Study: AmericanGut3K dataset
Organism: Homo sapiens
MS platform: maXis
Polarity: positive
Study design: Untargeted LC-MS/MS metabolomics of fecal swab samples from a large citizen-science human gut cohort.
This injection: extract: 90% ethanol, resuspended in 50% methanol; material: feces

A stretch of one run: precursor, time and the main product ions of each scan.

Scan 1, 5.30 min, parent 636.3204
109.069/14%, 119.084/19%, 129.071/17%, 130.076/12%, 131.083/15%, 142.079/10%, 143.090/13%, 145.103/25%, 157.099/15%, 164.104/10%, 183.120/15%, 197.130/11%, 199.149/100%, 217.155/13%, 257.189/32%, 258.194/17%, 259.166/35%, 259.203/11%, 317.214/20%, 319.185/45%, 320.198/10%, 378.246/10%, 399.203/13%, 497.256/11%, 516.247/11%, 519.253/10%, 557.296/52%, 558.313/19%, 559.275/43%, 560.281/24%, 578.356/11%, 579.287/10%, 614.347/10%, 634.341/23%, 634.409/11%, 636.324/20%

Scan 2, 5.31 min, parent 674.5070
89.063/9%, 117.089/30%, 118.099/8%, 121.097/7%, 156.077/8%, 169.026/7%, 175.113/9%, 175.133/14%, 177.113/9%, 185.155/7%, 198.136/7%, 227.197/12%, 233.169/12%, 234.178/11%, 241.176/7%, 263.188/10%, 265.162/11%, 291.219/20%, 309.199/7%, 330.210/7%, 349.263/11%, 357.145/12%, 358.155/12%, 359.240/7%, 435.240/14%, 444.965/7%, 513.813/9%, 515.744/9%, 595.343/7%, 655.412/7%, 657.489/14%, 658.477/11%, 659.485/7%, 671.358/7%, 671.886/14%, 674.510/100%

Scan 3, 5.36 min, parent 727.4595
89.062/2%, 133.084/2%, 195.140/2%, 221.147/3%, 269.211/1%, 297.240/2%, 308.209/1%, 323.260/4%, 339.240/2%, 340.277/2%, 353.188/2%, 357.283/5%, 358.284/7%, 359.286/3%, 375.296/1%, 376.296/2%, 399.757/1%, 408.280/1%, 410.320/1%, 412.330/1%, 413.290/1%, 415.281/100%, 416.285/17%, 417.294/4%, 433.297/14%, 434.295/7%, 607.304/2%, 664.294/1%, 667.334/2%, 703.288/2%, 706.313/2%, 721.301/2%, 723.294/2%, 724.316/5%, 725.328/4%, 727.468/3%

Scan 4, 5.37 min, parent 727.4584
89.059/6%, 123.082/3%, 133.087/3%, 193.106/2%, 225.160/2%, 243.111/3%, 279.232/3%, 323.259/6%, 337.171/3%, 357.211/2%, 357.278/6%, 358.169/2%, 358.279/5%, 359.282/2%, 375.275/2%, 413.269/6%, 414.271/3%, 415.228/3%, 415.282/100%, 416.284/26%, 417.284/2%, 433.294/19%, 434.288/7%, 493.164/2%, 545.272/2%, 603.275/3%, 604.280/2%, 605.303/4%, 664.325/3%, 667.326/3%, 704.312/3%, 721.317/3%, 723.317/4%, 724.323/4%, 724.942/2%, 725.336/9%

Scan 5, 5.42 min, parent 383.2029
118.088/6%, 125.095/5%, 133.087/8%, 147.078/5%, 155.072/6%, 161.132/5%, 163.113/7%, 165.167/9%, 175.149/5%, 185.030/7%, 187.008/5%, 195.035/4%, 224.044/6%, 232.979/7%, 240.089/5%, 264.169/4%, 277.004/4%, 277.032/5%, 280.160/6%, 292.051/8%, 321.118/9%, 323.182/8%, 324.185/5%, 335.024/9%, 345.382/11%, 349.289/5%, 351.268/5%, 355.341/5%, 364.294/8%, 364.333/6%, 365.165/4%, 365.263/5%, 381.248/5%, 381.308/6%, 383.204/100%

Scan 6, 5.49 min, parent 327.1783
81.035/2%, 85.103/2%, 91.052/3%, 93.072/2%, 95.085/3%, 98.984/2%, 105.033/2%, 105.067/3%, 107.078/2%, 115.053/2%, 123.117/2%, 124.079/2%, 147.028/2%, 149.133/3%, 155.116/4%, 164.102/2%, 171.075/2%, 177.090/2%, 185.025/2%, 189.161/2%, 207.171/2%, 221.035/2%, 229.084/2%, 232.069/2%, 252.152/2%, 255.101/3%, 263.167/2%, 265.107/4%, 279.135/2%, 284.939/2%, 289.152/2%, 293.217/2%, 313.317/2%, 325.165/2%, 325.204/2%, 327.179/100%

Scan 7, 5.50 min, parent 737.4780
121.064/31%, 135.081/9%, 135.115/4%, 147.079/4%, 147.113/6%, 161.133/4%, 173.137/5%, 178.123/3%, 199.134/6%, 247.158/3%, 269.187/17%, 270.193/5%, 297.181/4%, 309.224/4%, 310.217/3%, 324.245/5%, 327.199/4%, 333.227/5%, 351.230/4%, 369.190/6%, 369.243/100%, 370.247/29%, 371.162/3%, 371.256/4%, 379.189/3%, 413.767/3%, 479.301/3%, 494.274/4%, 584.695/4%, 654.448/3%, 657.324/3%, 679.337/3%, 734.389/3%, 735.327/3%, 735.380/3%, 735.513/3%

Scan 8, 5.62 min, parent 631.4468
89.060/5%, 133.086/6%, 177.111/3%, 199.169/100%, 200.173/12%, 201.175/1%, 331.247/1%, 613.417/13%, 614.421/5%, 615.421/1%, 631.446/17%

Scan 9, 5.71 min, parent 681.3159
89.059/5%, 124.082/8%, 135.121/4%, 136.118/6%, 145.169/4%, 159.117/5%, 168.101/4%, 177.112/7%, 199.134/4%, 240.200/4%, 256.021/4%, 283.178/4%, 307.265/4%, 312.211/4%, 318.231/4%, 321.243/4%, 323.209/4%, 349.188/4%, 359.210/4%, 360.229/4%, 373.907/4%, 381.204/7%, 450.295/4%, 496.805/4%, 501.242/9%, 561.257/9%, 600.470/9%, 619.350/4%, 621.284/4%, 623.340/4%, 671.350/4%, 672.382/5%, 678.183/5%, 679.342/8%, 679.426/100%, 681.309/53%

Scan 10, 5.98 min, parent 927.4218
89.064/6%, 113.056/7%, 117.072/8%, 171.117/8%, 177.082/6%, 185.135/7%, 187.149/6%, 437.249/6%, 507.269/7%, 520.824/7%, 565.315/10%, 566.306/6%, 567.299/7%, 568.306/6%, 627.328/12%, 687.340/16%, 737.440/6%, 747.354/6%, 747.419/7%, 806.389/9%, 825.563/12%, 826.562/14%, 827.564/10%, 848.608/7%, 865.408/17%, 866.398/13%, 867.406/21%, 922.975/9%, 923.428/22%, 923.564/11%, 924.434/12%, 924.542/9%, 925.223/6%, 925.443/65%, 925.580/6%, 927.424/100%

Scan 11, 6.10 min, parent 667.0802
85.103/10%, 89.059/65%, 124.081/16%, 133.085/100%, 144.078/16%, 155.095/18%, 177.112/52%, 191.104/12%, 199.123/21%, 221.141/35%, 247.206/42%, 254.143/17%, 265.156/11%, 287.150/18%, 291.232/28%, 297.234/11%, 301.854/12%, 309.200/13%, 311.205/14%, 315.171/17%, 327.205/10%, 355.728/11%, 407.200/12%, 451.230/16%, 495.257/14%, 618.044/10%, 659.745/22%, 660.079/13%, 662.066/12%, 663.429/15%, 664.400/11%, 664.453/15%, 665.436/21%, 667.077/100%

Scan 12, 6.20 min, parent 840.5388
133.085/2%, 227.200/5%, 228.204/4%, 229.206/1%, 639.358/2%, 836.587/4%, 837.502/4%, 837.582/2%, 838.003/3%, 838.512/2%, 840.539/100%

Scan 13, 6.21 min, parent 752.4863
89.059/2%, 133.086/2%, 227.200/2%, 228.202/2%, 551.305/3%, 749.452/4%, 749.535/2%, 749.952/3%, 750.456/1%, 752.486/100%

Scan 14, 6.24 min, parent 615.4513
89.060/5%, 133.085/6%, 177.113/3%, 221.139/1%, 227.201/100%, 228.204/15%, 229.208/1%, 359.280/1%, 597.421/18%, 598.425/6%, 599.426/1%, 615.451/19%

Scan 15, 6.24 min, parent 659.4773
89.060/5%, 133.086/6%, 177.112/2%, 227.201/100%, 228.204/15%, 229.208/1%, 463.251/2%, 641.448/9%, 642.452/3%, 659.477/15%

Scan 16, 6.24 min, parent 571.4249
89.060/4%, 133.086/4%, 177.112/2%, 227.201/100%, 228.204/15%, 229.207/2%, 553.395/14%, 554.398/5%, 555.402/1%, 571.425/9%

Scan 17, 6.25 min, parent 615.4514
89.060/4%, 133.086/6%, 177.112/3%, 221.138/1%, 227.201/100%, 228.204/15%, 229.206/1%, 359.279/1%, 553.394/2%, 597.421/18%, 598.426/7%, 599.425/1%, 615.451/20%

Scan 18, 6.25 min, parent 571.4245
89.060/3%, 133.086/5%, 177.112/2%, 227.201/100%, 228.204/16%, 229.206/2%, 553.394/16%, 554.398/5%, 555.399/1%, 571.425/10%

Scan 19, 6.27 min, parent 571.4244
89.060/4%, 133.086/4%, 177.113/3%, 221.139/1%, 227.200/100%, 228.204/16%, 229.208/1%, 359.279/1%, 553.395/20%, 554.398/6%, 555.399/1%, 571.424/12%

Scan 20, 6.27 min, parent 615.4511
89.060/4%, 133.086/5%, 177.111/2%, 227.201/100%, 228.204/15%, 229.205/1%, 553.396/1%, 597.422/12%, 598.424/4%, 615.452/13%

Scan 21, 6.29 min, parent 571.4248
89.060/4%, 133.086/4%, 177.112/2%, 227.201/100%, 228.204/15%, 229.208/2%, 553.395/16%, 554.397/5%, 555.401/1%, 571.425/9%

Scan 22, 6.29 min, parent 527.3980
89.060/3%, 133.086/4%, 177.112/2%, 227.200/100%, 228.204/14%, 229.206/2%, 509.369/18%, 510.372/6%, 511.375/1%, 527.398/6%

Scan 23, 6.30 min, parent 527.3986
89.060/3%, 133.086/3%, 177.112/2%, 227.200/100%, 228.204/16%, 229.205/2%, 509.368/18%, 510.371/5%, 511.378/1%, 527.399/7%

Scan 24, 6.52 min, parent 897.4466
119.090/2%, 129.069/2%, 149.093/2%, 186.127/2%, 255.168/3%, 267.211/2%, 291.233/2%, 335.271/3%, 395.292/3%, 455.327/2%, 477.294/4%, 537.324/4%, 538.326/3%, 597.337/10%, 655.380/5%, 657.364/8%, 658.362/2%, 715.403/3%, 717.377/9%, 718.400/2%, 776.423/2%, 777.409/10%, 833.416/4%, 835.449/6%, 836.453/5%, 837.440/16%, 838.441/7%, 839.483/2%, 893.448/5%, 893.580/10%, 894.453/5%, 894.482/5%, 894.583/6%, 895.470/43%, 895.591/7%, 897.450/100%

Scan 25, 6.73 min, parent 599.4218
89.060/3%, 95.088/2%, 102.068/1%, 117.055/16%, 118.059/2%, 121.101/1%, 124.038/1%, 133.087/1%, 150.162/1%, 161.083/1%, 177.111/3%, 209.189/2%, 221.142/1%, 227.157/1%, 227.201/100%, 228.203/17%, 229.202/2%, 249.139/1%, 253.221/2%, 255.233/4%, 269.033/1%, 283.018/1%, 283.260/2%, 359.280/2%, 403.200/2%, 416.285/1%, 581.380/2%, 596.365/2%, 597.306/2%, 597.363/2%, 599.413/16%

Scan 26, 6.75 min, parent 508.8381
89.062/13%, 133.085/11%, 175.093/8%, 177.113/13%, 184.128/6%, 196.083/4%, 211.138/3%, 221.135/4%, 224.920/4%, 227.206/4%, 255.234/100%, 256.234/16%, 277.181/5%, 279.222/8%, 327.202/5%, 337.242/4%, 344.314/4%, 387.252/4%, 411.354/5%, 447.262/9%, 449.294/5%, 489.360/5%, 491.370/6%, 500.324/8%, 500.833/8%, 505.312/5%, 506.296/4%, 506.326/7%, 507.186/4%, 507.300/27%, 508.841/5%

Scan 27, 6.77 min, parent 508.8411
80.054/3%, 89.060/9%, 95.088/7%, 117.056/7%, 117.091/6%, 123.118/12%, 124.081/4%, 133.084/8%, 168.108/4%, 169.111/4%, 175.156/4%, 177.109/5%, 187.105/4%, 202.047/4%, 211.203/9%, 227.201/75%, 228.205/6%, 239.147/4%, 255.193/6%, 255.231/100%, 256.234/13%, 257.236/4%, 283.251/3%, 285.200/3%, 315.210/4%, 387.262/5%, 389.264/4%, 392.751/4%, 415.242/4%, 429.334/4%, 447.268/6%, 451.389/3%, 500.333/4%, 507.292/30%

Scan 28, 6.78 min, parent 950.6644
87.047/2%, 89.060/13%, 117.089/3%, 133.062/2%, 133.086/8%, 135.118/3%, 145.103/4%, 177.110/4%, 188.112/4%, 212.208/2%, 219.117/2%, 227.180/2%, 241.135/2%, 255.171/3%, 255.232/100%, 256.234/22%, 257.241/2%, 337.242/2%, 338.257/2%, 363.173/2%, 389.269/2%, 398.271/2%, 715.413/2%, 762.717/2%, 768.443/2%, 775.406/2%, 797.924/2%, 835.453/2%, 851.570/2%, 873.454/2%, 895.494/2%, 933.625/4%, 946.541/3%, 947.548/6%, 948.558/6%, 950.663/61%

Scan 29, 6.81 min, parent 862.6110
87.045/1%, 89.059/4%, 133.086/9%, 175.094/1%, 177.111/4%, 183.127/1%, 221.137/1%, 227.200/1%, 253.214/1%, 255.231/100%, 256.233/13%, 257.236/1%, 299.255/2%, 344.288/1%, 569.314/1%, 639.352/1%, 745.421/1%, 845.591/4%, 846.604/1%, 858.540/1%, 859.503/3%, 860.505/3%, 862.614/50%

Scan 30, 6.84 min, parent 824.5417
133.087/1%, 177.112/3%, 255.231/1%, 256.236/5%, 257.241/2%, 381.276/2%, 595.325/2%, 820.492/1%, 820.586/4%, 821.504/3%, 821.606/1%, 822.008/1%, 822.483/1%, 822.547/1%, 824.543/100%

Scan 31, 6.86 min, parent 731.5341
89.060/8%, 133.087/7%, 177.110/2%, 199.128/1%, 221.135/2%, 227.198/1%, 255.232/100%, 256.235/21%, 257.237/2%, 299.257/2%, 311.272/2%, 371.293/1%, 507.275/1%, 551.359/1%, 611.375/1%, 671.399/2%, 713.497/8%, 714.505/4%, 715.514/2%, 728.422/2%, 729.416/1%, 731.535/25%

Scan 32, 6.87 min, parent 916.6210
125.095/2%, 133.088/4%, 135.118/3%, 149.133/3%, 161.132/4%, 171.114/2%, 177.113/3%, 197.118/3%, 201.163/2%, 215.128/57%, 216.132/9%, 225.167/2%, 227.202/100%, 228.204/11%, 241.141/4%, 259.154/5%, 291.234/2%, 303.180/4%, 325.280/2%, 341.240/2%, 359.281/2%, 441.342/2%, 466.366/2%, 573.398/2%, 789.990/2%, 855.472/4%, 856.482/2%, 912.442/2%, 912.537/4%, 912.580/4%, 913.060/2%, 913.473/2%, 913.522/4%, 913.595/3%, 914.582/2%, 916.621/59%

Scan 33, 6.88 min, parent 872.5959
89.060/3%, 133.087/4%, 177.111/1%, 187.153/3%, 189.152/1%, 197.117/7%, 199.134/3%, 215.127/55%, 216.129/4%, 227.200/100%, 228.204/20%, 229.208/1%, 259.155/6%, 265.171/1%, 271.225/1%, 285.165/2%, 303.183/3%, 359.278/1%, 523.316/1%, 655.381/2%, 749.416/2%, 761.818/1%, 809.421/2%, 848.169/2%, 855.576/2%, 868.521/2%, 868.576/9%, 868.817/1%, 869.453/5%, 869.483/5%, 869.567/2%, 870.464/3%, 870.563/3%, 870.982/2%, 871.031/1%, 872.595/62%

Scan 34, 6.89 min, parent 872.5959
89.059/1%, 125.095/2%, 133.086/3%, 147.117/1%, 161.096/1%, 167.087/1%, 195.136/2%, 197.117/4%, 198.124/1%, 199.133/2%, 215.128/51%, 216.126/6%, 227.201/100%, 228.203/16%, 229.204/1%, 241.144/3%, 255.233/2%, 259.156/6%, 271.224/1%, 303.182/5%, 311.234/1%, 329.193/1%, 347.215/1%, 374.235/1%, 391.234/2%, 494.303/1%, 507.708/1%, 655.398/2%, 824.532/1%, 868.468/3%, 868.569/5%, 868.883/1%, 869.451/8%, 869.571/4%, 870.503/3%, 872.595/68%

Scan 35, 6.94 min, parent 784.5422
89.058/1%, 117.071/1%, 117.091/1%, 125.094/1%, 133.085/2%, 197.115/6%, 198.121/2%, 199.133/2%, 215.128/48%, 216.130/4%, 221.139/1%, 227.200/100%, 228.203/17%, 241.138/1%, 259.154/5%, 303.177/3%, 373.221/1%, 391.237/1%, 485.344/1%, 524.510/3%, 525.513/2%, 567.334/1%, 601.386/2%, 661.378/1%, 721.407/2%, 723.392/1%, 729.424/1%, 780.524/2%, 781.428/5%, 781.507/2%, 781.996/1%, 782.433/4%, 784.542/64%

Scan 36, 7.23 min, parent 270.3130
84.072/9%, 85.103/10%, 91.012/11%, 95.044/7%, 155.179/7%, 166.136/11%, 172.098/11%, 179.110/6%, 228.229/6%, 232.178/9%, 233.232/8%, 270.314/100%

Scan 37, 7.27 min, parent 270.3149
95.082/4%, 107.086/4%, 127.151/4%, 189.142/8%, 211.110/4%, 228.227/6%, 229.238/8%, 236.235/6%, 238.955/3%, 270.317/100%

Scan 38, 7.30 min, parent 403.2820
97.098/4%, 107.084/2%, 111.115/1%, 154.084/2%, 194.196/1%, 197.131/1%, 237.019/2%, 239.184/3%, 248.170/2%, 296.294/3%, 337.199/2%, 363.162/1%, 365.153/2%, 366.144/2%, 374.368/2%, 377.141/2%, 384.383/2%, 398.905/1%, 400.303/2%, 401.243/3%, 401.276/5%, 401.337/5%, 403.284/100%

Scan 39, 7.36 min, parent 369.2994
145.101/4%, 147.115/9%, 270.800/4%, 280.298/5%, 283.097/5%, 309.150/3%, 330.310/3%, 333.312/6%, 351.304/6%, 352.354/7%, 367.348/8%, 369.296/100%

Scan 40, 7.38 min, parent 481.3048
89.060/23%, 91.055/8%, 111.074/11%, 133.085/47%, 162.903/9%, 171.136/20%, 175.098/10%, 175.150/19%, 182.151/12%, 192.025/13%, 199.163/9%, 227.178/10%, 257.077/9%, 257.224/7%, 283.137/8%, 283.260/100%, 284.263/30%, 303.268/8%, 317.316/12%, 350.294/12%, 387.159/10%, 415.245/9%, 422.284/8%, 461.201/12%, 465.382/18%, 478.346/18%, 479.244/9%, 479.302/15%
